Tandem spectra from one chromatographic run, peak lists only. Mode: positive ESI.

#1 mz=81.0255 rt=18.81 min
63.007 36
64.014 8
65.994 100

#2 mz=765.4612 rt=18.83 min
89.060 9
133.086 4
621.419 18
693.440 100
765.461 90

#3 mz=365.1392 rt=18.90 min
126.053 81
240.232 30
262.214 75
307.272 100
347.129 28
347.202 8
365.140 5

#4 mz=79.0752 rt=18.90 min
61.011 35
62.019 8
63.998 100

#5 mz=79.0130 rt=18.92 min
61.011 34
62.019 8
63.998 100

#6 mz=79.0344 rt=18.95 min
61.011 35
62.019 9
63.998 100

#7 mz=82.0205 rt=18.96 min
64.010 22
65.018 5
65.994 34
66.997 26
80.058 1
82.021 100

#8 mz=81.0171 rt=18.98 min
63.007 21
64.014 5
65.994 59
81.017 100

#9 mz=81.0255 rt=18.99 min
63.007 36
64.014 8
65.994 100

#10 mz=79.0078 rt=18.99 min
61.011 34
62.019 8
63.998 100

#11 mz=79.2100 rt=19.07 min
61.011 34
62.019 8
63.998 100

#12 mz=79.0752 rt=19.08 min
61.011 34
62.019 8
63.998 100

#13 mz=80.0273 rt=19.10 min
53.039 3
62.010 8
62.014 22
63.018 2
63.022 5
63.998 35
64.997 24
65.001 29
80.025 100

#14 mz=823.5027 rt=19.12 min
679.461 19
751.482 100
823.503 95

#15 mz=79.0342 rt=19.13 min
61.011 35
62.019 8
63.998 100

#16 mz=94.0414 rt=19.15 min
53.039 2
65.039 3
66.047 18
94.041 100

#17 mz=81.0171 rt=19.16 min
63.007 21
64.014 5
65.994 59
81.017 100

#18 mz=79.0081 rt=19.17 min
61.011 34
62.019 8
63.998 100

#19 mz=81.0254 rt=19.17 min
63.007 36
64.014 9
65.994 100

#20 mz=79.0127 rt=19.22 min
61.011 35
62.019 8
63.998 100

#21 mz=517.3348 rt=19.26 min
445.314 100
517.336 79

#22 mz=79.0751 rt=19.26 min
61.011 34
62.019 8
63.998 100

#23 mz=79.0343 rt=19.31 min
61.011 35
62.019 9
63.998 100

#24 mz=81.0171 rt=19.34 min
63.007 22
64.014 6
65.994 60
81.017 100

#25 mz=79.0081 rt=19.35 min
61.011 33
62.019 8
63.998 100

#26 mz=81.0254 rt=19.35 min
63.007 36
64.014 9
65.994 100

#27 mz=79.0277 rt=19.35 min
61.011 33
62.019 8
63.998 100

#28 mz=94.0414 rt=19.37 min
53.039 1
65.039 3
66.047 19
94.042 100

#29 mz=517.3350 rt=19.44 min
445.314 100
517.335 94

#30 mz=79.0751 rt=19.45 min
61.011 34
62.019 9
63.998 100

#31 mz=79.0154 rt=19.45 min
61.011 34
62.019 8
63.998 100

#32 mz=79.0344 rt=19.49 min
61.011 34
62.019 8
63.998 100

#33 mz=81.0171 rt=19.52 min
63.007 22
64.014 5
65.994 60
81.017 100

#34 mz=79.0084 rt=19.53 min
61.011 34
62.019 8
63.998 100

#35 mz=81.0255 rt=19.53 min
63.007 36
64.014 9
65.994 100

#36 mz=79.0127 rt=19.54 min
61.011 34
62.019 8
63.998 100

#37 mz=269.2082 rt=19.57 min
95.086 5
109.101 6
123.117 5
185.133 5
199.149 4
213.164 5
227.179 4
251.143 4
251.180 7
269.209 100

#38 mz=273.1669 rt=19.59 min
157.101 6
227.180 100
255.174 35
273.167 56

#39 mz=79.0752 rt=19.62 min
61.011 33
62.019 8
63.998 100

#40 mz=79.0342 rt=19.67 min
61.011 35
62.019 9
63.998 100

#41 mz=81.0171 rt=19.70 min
63.007 21
64.014 5
65.994 59
81.017 100

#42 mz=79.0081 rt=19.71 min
61.011 34
62.019 8
63.998 100

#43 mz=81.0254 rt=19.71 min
63.007 37
64.014 8
65.994 100

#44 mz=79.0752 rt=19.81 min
61.011 34
62.019 8
63.998 100

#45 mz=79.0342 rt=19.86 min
61.011 34
62.019 8
63.998 100

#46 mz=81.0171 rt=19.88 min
63.007 22
64.014 5
65.994 59
81.017 100

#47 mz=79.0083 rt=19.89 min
61.011 34
62.019 9
63.998 100

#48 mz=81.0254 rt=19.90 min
63.007 36
64.014 8
65.994 100

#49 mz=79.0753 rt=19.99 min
61.011 35
62.019 9
63.998 100

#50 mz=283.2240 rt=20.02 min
81.070 2
95.086 3
97.101 2
109.101 3
121.101 2
237.164 3
251.182 3
265.159 3
265.195 3
283.225 100

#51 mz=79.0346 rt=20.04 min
61.011 34
62.019 8
63.998 100

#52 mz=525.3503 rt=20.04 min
57.070 1
89.060 1
507.309 1
525.351 100

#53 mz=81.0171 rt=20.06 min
63.007 21
64.014 5
65.994 59
81.017 100

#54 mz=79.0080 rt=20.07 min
61.011 34
62.019 8
63.998 100

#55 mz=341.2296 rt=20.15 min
62.982 1
95.086 1
109.101 1
309.184 1
323.200 2
327.195 1
341.230 100

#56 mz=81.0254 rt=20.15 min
63.007 36
64.014 9
65.994 100

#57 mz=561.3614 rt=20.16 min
524.845 7
525.351 100
525.853 37
561.360 82

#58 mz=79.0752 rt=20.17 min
61.011 34
62.019 8
63.998 100

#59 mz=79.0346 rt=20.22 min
61.011 34
62.019 8
63.998 100

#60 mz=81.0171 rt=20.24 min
63.007 21
64.014 5
65.994 60
81.017 100

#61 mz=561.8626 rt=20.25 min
525.351 100
525.853 100
526.354 19
561.863 95

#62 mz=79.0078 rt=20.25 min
61.011 34
62.019 8
63.998 100

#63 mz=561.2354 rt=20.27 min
525.351 27
525.853 5
561.236 100

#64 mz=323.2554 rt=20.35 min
62.982 22
69.070 1
103.985 4
128.076 1
175.124 1
291.139 1
295.206 1
305.190 2
305.861 1
323.256 100

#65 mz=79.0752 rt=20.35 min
61.011 34
62.019 9
63.998 100

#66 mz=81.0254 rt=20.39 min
63.007 36
64.014 8
65.994 100

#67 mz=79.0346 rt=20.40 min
61.011 34
62.019 8
63.998 100

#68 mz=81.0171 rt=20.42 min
63.007 21
64.014 5
65.994 60
81.017 100

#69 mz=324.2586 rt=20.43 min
62.982 35
63.960 9
105.858 10
294.146 10
324.259 100

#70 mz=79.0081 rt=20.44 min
61.011 35
62.019 8
63.998 100

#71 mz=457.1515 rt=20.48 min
207.198 1
345.027 3
457.152 100

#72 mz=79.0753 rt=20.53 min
61.011 35
62.019 8
63.998 100

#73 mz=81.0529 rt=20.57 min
63.007 36
64.014 8
65.994 100
81.053 25

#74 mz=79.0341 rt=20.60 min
61.011 34
62.019 9
63.998 100

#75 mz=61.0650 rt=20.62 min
61.011 59
61.040 4
61.065 100
61.087 1

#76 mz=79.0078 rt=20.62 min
61.011 34
62.019 8
63.998 100

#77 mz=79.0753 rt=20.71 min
61.011 34
62.019 9
63.998 100

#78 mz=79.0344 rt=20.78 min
61.011 34
62.019 8
63.998 100

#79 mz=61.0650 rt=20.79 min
61.011 55
61.040 5
61.065 100
61.087 1

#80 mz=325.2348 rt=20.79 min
58.025 1
62.982 1
83.086 1
86.097 1
91.054 2
208.902 2
208.912 2
215.105 1
307.206 2
325.235 100

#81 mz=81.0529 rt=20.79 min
63.007 36
64.014 8
65.994 100
81.053 28

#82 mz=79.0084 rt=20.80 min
61.011 34
62.019 8
63.998 100

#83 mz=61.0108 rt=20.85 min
61.011 50
61.040 4
61.065 100

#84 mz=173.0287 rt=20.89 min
116.966 5
130.982 9
144.998 9
156.998 6
159.013 100
173.029 25

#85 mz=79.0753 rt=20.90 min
61.011 34
62.019 9
63.998 100

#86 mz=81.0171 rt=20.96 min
63.007 22
64.014 5
65.994 60
81.017 100

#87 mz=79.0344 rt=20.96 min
61.011 34
62.019 8
63.998 100

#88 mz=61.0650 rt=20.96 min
61.011 56
61.040 4
61.065 100
61.087 1

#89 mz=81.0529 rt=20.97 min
63.007 35
64.014 9
65.994 100
81.053 29

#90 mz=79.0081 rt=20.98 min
61.011 34
62.019 8
63.998 100

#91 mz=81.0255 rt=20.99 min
63.007 35
64.014 9
65.994 100

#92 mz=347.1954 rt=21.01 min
90.864 1
169.096 1
230.138 1
282.243 1
291.157 1
315.101 1
347.197 100

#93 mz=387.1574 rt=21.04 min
62.982 1
91.058 1
193.066 1
207.092 1
319.165 1
355.070 1
369.149 1
387.158 100

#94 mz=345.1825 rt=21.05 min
62.982 1
66.065 1
70.069 1
75.069 1
90.040 1
273.168 12
313.085 4
317.392 1
345.184 100

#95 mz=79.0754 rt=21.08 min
61.011 34
62.019 8
63.998 100

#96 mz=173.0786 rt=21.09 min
116.966 5
130.982 9
144.998 11
156.998 5
159.013 100
173.079 53

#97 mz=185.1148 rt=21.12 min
55.018 4
76.963 4
86.062 3
139.042 10
157.101 9
185.115 100

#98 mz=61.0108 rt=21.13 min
61.011 56
61.040 4
61.065 100
61.087 1

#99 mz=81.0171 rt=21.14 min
63.007 21
64.014 5
65.994 59
81.017 100

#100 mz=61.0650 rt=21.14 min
61.011 54
61.040 4
61.065 100
61.084 13

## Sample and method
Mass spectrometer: Q Exactive HF
Preparation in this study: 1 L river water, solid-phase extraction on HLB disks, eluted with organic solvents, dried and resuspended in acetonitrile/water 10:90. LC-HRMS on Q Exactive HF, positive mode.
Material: river surface water
Setting: river, Luxembourg monitoring
Extract: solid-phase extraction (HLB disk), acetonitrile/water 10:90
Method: LC-HRMS Q Exactive HF, positive mode
Title: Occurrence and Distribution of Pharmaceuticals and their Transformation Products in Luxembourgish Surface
